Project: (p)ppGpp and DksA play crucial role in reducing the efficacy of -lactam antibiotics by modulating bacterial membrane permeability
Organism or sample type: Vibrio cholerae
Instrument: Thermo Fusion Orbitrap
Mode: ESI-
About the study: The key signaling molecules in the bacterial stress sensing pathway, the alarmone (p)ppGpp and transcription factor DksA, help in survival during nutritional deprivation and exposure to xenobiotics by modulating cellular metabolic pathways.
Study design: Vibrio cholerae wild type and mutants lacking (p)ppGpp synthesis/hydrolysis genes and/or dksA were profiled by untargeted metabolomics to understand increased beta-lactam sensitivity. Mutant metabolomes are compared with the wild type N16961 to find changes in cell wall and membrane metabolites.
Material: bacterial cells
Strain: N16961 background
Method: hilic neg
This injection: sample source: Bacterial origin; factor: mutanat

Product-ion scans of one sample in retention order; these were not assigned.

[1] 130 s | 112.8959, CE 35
ion 51.578: 41
ion 53.224: 41
ion 55.899: 42
ion 68.995: 999
ion 90.697: 40
ion 104.248: 42
ion 111.295: 41
ion 111.393: 47

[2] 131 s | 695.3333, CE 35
ion 70.946: 747
ion 72.943: 339
ion 87.972: 588
ion 89.969: 463
ion 123.949: 366
ion 125.946: 381
ion 140.975: 817
ion 142.973: 999
ion 144.969: 269
ion 193.979: 313
ion 195.976: 789
ion 197.973: 319
ion 246.982: 170
ion 248.979: 286
ion 250.976: 175
ion 301.982: 213
ion 303.980: 200
ion 355.985: 155
ion 356.982: 245
ion 409.986: 172
ion 436.488: 155
ion 437.486: 161
ion 462.989: 279
ion 463.987: 196
ion 464.986: 249
ion 490.489: 279
ion 491.487: 190
ion 517.988: 174

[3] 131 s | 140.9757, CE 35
ion 54.052: 173
ion 54.748: 180
ion 58.700: 142
ion 59.013: 630
ion 60.458: 208
ion 70.946: 999
ion 96.312: 144
ion 101.641: 161
ion 116.176: 162
ion 117.521: 150
ion 123.318: 152

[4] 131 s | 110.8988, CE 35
ion 75.008: 764
ion 84.064: 305
ion 110.899: 999

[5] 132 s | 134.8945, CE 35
ion 59.002: 29
ion 81.959: 31
ion 91.965: 31
ion 99.925: 390
ion 134.894: 999

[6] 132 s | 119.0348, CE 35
ion 59.014: 999

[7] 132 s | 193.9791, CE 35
ion 70.946: 999
ion 87.972: 194

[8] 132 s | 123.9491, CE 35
ion 53.773: 804
ion 56.037: 831
ion 56.516: 875
ion 70.946: 893
ion 102.273: 902
ion 113.696: 999

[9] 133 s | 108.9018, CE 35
ion 51.523: 167
ion 57.114: 180
ion 57.646: 214
ion 57.880: 198
ion 60.450: 175
ion 64.245: 167
ion 68.447: 178
ion 77.268: 192
ion 82.940: 188
ion 96.175: 204
ion 108.902: 999

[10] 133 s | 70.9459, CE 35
ion 51.066: 943
ion 57.764: 999

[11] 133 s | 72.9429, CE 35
ion 52.862: 999
ion 55.188: 764
ion 66.927: 773

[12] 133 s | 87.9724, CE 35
ion 51.118: 942
ion 55.899: 999
ion 69.831: 919
ion 76.609: 952

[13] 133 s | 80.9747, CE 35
ion 53.187: 999
ion 74.233: 873
ion 77.540: 759

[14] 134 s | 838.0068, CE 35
ion 70.946: 999
ion 72.943: 717
ion 87.972: 726
ion 89.969: 664
ion 123.949: 596
ion 125.946: 460
ion 140.975: 866
ion 142.972: 984
ion 144.969: 320
ion 193.979: 368
ion 195.976: 723
ion 197.973: 277
ion 301.982: 310
ion 354.985: 474
ion 355.984: 352
ion 356.981: 305
ion 407.989: 310
ion 409.984: 568
ion 411.982: 280
ion 428.320: 265
ion 436.488: 273
ion 437.485: 277
ion 445.320: 265
ion 462.990: 768
ion 463.655: 370
ion 463.988: 310
ion 464.987: 454
ion 481.322: 446

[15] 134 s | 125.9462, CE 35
ion 50.944: 796
ion 55.932: 747
ion 68.995: 864
ion 82.011: 778
ion 94.113: 999

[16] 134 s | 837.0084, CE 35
ion 70.946: 999
ion 72.943: 516
ion 87.972: 827
ion 89.969: 496
ion 123.949: 512
ion 125.946: 335
ion 140.975: 829
ion 142.972: 880
ion 144.969: 261
ion 193.979: 414
ion 195.976: 564
ion 197.973: 322
ion 248.979: 326
ion 301.981: 277
ion 354.987: 209
ion 407.988: 269
ion 409.986: 218
ion 445.321: 405
ion 460.994: 262
ion 462.324: 254
ion 462.989: 546
ion 463.655: 202
ion 479.326: 214
ion 480.656: 500
ion 481.324: 276
ion 481.988: 286
ion 497.656: 199
ion 498.989: 314

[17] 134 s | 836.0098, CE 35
ion 70.946: 912
ion 72.943: 490
ion 87.972: 980
ion 89.969: 381
ion 123.949: 565
ion 125.946: 357
ion 140.975: 857
ion 142.973: 999
ion 144.970: 316
ion 193.979: 491
ion 195.975: 630
ion 197.973: 225
ion 248.979: 305
ion 301.982: 405
ion 354.984: 396
ion 356.981: 295
ion 407.990: 398
ion 434.491: 273
ion 435.490: 362
ion 443.990: 286
ion 444.656: 290
ion 445.320: 354
ion 460.992: 283
ion 461.656: 314
ion 462.323: 346
ion 462.989: 745
ion 480.658: 440
ion 481.324: 286

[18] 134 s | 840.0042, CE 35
ion 70.946: 543
ion 72.943: 436
ion 87.972: 659
ion 89.969: 380
ion 91.966: 233
ion 122.044: 217
ion 123.949: 303
ion 125.946: 388
ion 127.943: 213
ion 140.975: 527
ion 142.973: 999
ion 144.969: 339
ion 185.056: 215
ion 193.980: 239
ion 195.976: 448
ion 358.982: 247
ion 362.157: 260
ion 409.986: 228
ion 410.984: 327
ion 429.651: 283
ion 447.987: 230
ion 462.988: 361
ion 463.986: 219
ion 464.985: 396
ion 465.986: 260
ion 483.319: 212
ion 500.986: 254
ion 552.753: 243

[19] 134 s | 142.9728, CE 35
ion 59.013: 384
ion 68.035: 348
ion 70.945: 504
ion 72.943: 999
ion 131.088: 325

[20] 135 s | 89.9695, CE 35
ion 54.624: 749
ion 55.577: 763
ion 57.485: 811
ion 69.033: 732
ion 69.614: 999
ion 85.272: 826

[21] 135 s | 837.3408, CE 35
ion 50.022: 206
ion 68.883: 195
ion 70.946: 839
ion 72.943: 444
ion 87.972: 602
ion 89.969: 353
ion 123.949: 450
ion 125.946: 331
ion 140.975: 742
ion 142.973: 999
ion 174.077: 227
ion 193.978: 508
ion 195.975: 533
ion 197.973: 217
ion 301.981: 380
ion 359.693: 218
ion 389.708: 219
ion 409.987: 250
ion 445.988: 297
ion 455.527: 205
ion 460.991: 277
ion 461.992: 339
ion 480.653: 416
ion 484.001: 282
ion 498.991: 246
ion 534.570: 238
ion 537.190: 228
ion 729.038: 225

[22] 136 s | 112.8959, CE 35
ion 68.995: 999

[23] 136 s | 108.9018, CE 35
ion 53.563: 164
ion 54.474: 187
ion 55.580: 172
ion 71.802: 161
ion 72.939: 200
ion 82.780: 195
ion 108.902: 999

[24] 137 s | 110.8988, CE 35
ion 66.034: 214
ion 94.086: 207
ion 110.898: 999

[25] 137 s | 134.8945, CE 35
ion 65.014: 256
ion 66.009: 98
ion 92.025: 999
ion 99.925: 207
ion 134.894: 489

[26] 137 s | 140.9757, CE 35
ion 59.014: 999

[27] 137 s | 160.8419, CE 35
ion 56.996: 49
ion 59.013: 72
ion 71.013: 191
ion 80.064: 58
ion 87.008: 78
ion 99.008: 164
ion 101.060: 60
ion 110.904: 56
ion 125.889: 51
ion 160.842: 999

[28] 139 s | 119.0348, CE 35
ion 59.014: 999

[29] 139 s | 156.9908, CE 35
ion 59.014: 999

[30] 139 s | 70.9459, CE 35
ion 68.960: 999

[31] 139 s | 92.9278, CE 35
ion 57.958: 326
ion 59.011: 287
ion 65.014: 769
ion 92.927: 999

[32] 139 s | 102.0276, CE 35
ion 57.034: 612
ion 59.014: 999
ion 90.877: 152
ion 102.027: 186

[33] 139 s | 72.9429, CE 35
ion 51.886: 823
ion 53.668: 874
ion 61.504: 929
ion 62.880: 934
ion 64.255: 988
ion 68.390: 999

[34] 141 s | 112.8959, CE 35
ion 55.943: 54
ion 68.995: 999
ion 69.086: 60
ion 82.960: 130
ion 84.876: 60

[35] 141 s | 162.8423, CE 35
ion 78.976: 52
ion 119.050: 75
ion 149.977: 64
ion 149.989: 79
ion 150.017: 54
ion 162.839: 999

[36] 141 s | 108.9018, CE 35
ion 56.929: 359
ion 59.966: 335
ion 85.068: 376
ion 108.901: 999

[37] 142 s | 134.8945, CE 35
ion 65.014: 262
ion 66.009: 84
ion 92.025: 999
ion 99.925: 69
ion 134.894: 186

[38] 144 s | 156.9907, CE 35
ion 59.014: 999

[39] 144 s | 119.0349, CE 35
ion 59.014: 999

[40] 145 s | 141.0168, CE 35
ion 59.014: 999

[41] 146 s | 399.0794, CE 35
ion 111.020: 999
ion 155.009: 480

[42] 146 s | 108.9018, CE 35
ion 56.290: 571
ion 57.396: 603
ion 78.469: 622
ion 103.457: 614
ion 108.902: 999

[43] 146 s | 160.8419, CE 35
ion 51.522: 103
ion 51.871: 127
ion 58.171: 99
ion 59.013: 250
ion 65.502: 127
ion 68.253: 95
ion 81.841: 111
ion 83.621: 94
ion 100.008: 113
ion 103.667: 114
ion 113.772: 108
ion 124.741: 96
ion 160.842: 999

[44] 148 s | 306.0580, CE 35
ion 61.988: 999
ion 94.925: 50

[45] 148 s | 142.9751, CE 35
ion 59.014: 999

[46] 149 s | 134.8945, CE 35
ion 65.014: 259
ion 66.009: 91
ion 92.025: 999
ion 134.894: 106

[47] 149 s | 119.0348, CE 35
ion 59.014: 999

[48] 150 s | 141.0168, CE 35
ion 59.014: 999

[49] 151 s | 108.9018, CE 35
ion 69.818: 916
ion 70.069: 910
ion 70.144: 818
ion 76.168: 925
ion 79.898: 952
ion 100.826: 892
ion 102.359: 999

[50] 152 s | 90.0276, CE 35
ion 63.912: 226
ion 71.013: 414
ion 90.027: 999

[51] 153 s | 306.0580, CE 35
ion 61.988: 999
